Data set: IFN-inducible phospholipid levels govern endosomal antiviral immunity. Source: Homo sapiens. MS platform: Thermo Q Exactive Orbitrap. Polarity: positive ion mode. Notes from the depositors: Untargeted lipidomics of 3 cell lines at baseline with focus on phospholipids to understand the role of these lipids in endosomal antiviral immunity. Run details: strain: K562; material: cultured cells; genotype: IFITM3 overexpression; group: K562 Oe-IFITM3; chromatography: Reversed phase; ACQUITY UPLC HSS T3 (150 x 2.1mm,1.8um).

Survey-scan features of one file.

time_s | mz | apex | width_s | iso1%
513 | 199.169 | 7.7e3 | 14 | -
515 | 136.087 | 8.6e3 | 7 | -
515 | 255.018 | 6.7e3 | 5 | -
516 | 169.134 | 9.3e3 | 11 | -
516 | 241.011 | 7.8e3 | 12 | -
516 | 196.189 | 6.4e3 | 5 | -
516 | 405.300 | 1.1e4 | 9 | -
516 | 248.065 | 9.3e3 | 28 | -
516 | 452.322 | 9.3e3 | 58 | -
516 | 235.122 | 8.7e3 | 21 | -
516 | 614.942 | 7.8e3 | 36 | -
518 | 265.216 | 9.0e3 | 66 | -
518 | 192.007 | 7.8e3 | 5 | -
518 | 508.458 | 2.7e4 | 4 | -
518 | 720.551 | 1.1e4 | 42 | -
518 | 220.971 | 8.2e3 | 14 | -
518 | 270.243 | 7.3e3 | 7 | -
518 | 265.276 | 7.2e3 | 9 | -
519 | 427.378 | 1.2e4 | 9 | -
519 | 281.295 | 1.0e4 | 7 | -
519 | 197.211 | 9.9e3 | 6 | -
519 | 270.002 | 8.0e3 | 7 | -
520 | 262.982 | 3.4e4 | 354 | -
520 | 132.133 | 3.2e4 | 38 | -
520 | 451.339 | 1.6e4 | 11 | -
520 | 272.185 | 8.1e3 | 9 | -
521 | 216.981 | 8.4e3 | 14 | -
522 | 400.378 | 7.3e3 | 21 | -
522 | 445.383 | 7.1e3 | 5 | -
522 | 174.149 | 6.9e3 | 7 | -
522 | 156.102 | 6.7e3 | 5 | -
523 | 155.133 | 9.0e3 | 15 | -
523 | 204.052 | 8.2e3 | 14 | -
523 | 258.138 | 1.5e4 | 116 | -
523 | 215.010 | 9.2e3 | 4 | -
523 | 216.091 | 8.8e3 | 17 | -
523 | 239.201 | 8.2e3 | 21 | -
525 | 464.431 | 1.9e4 | 4 | -
525 | 200.201 | 8.2e3 | 43 | -
525 | 532.940 | 1.7e4 | 159 | -
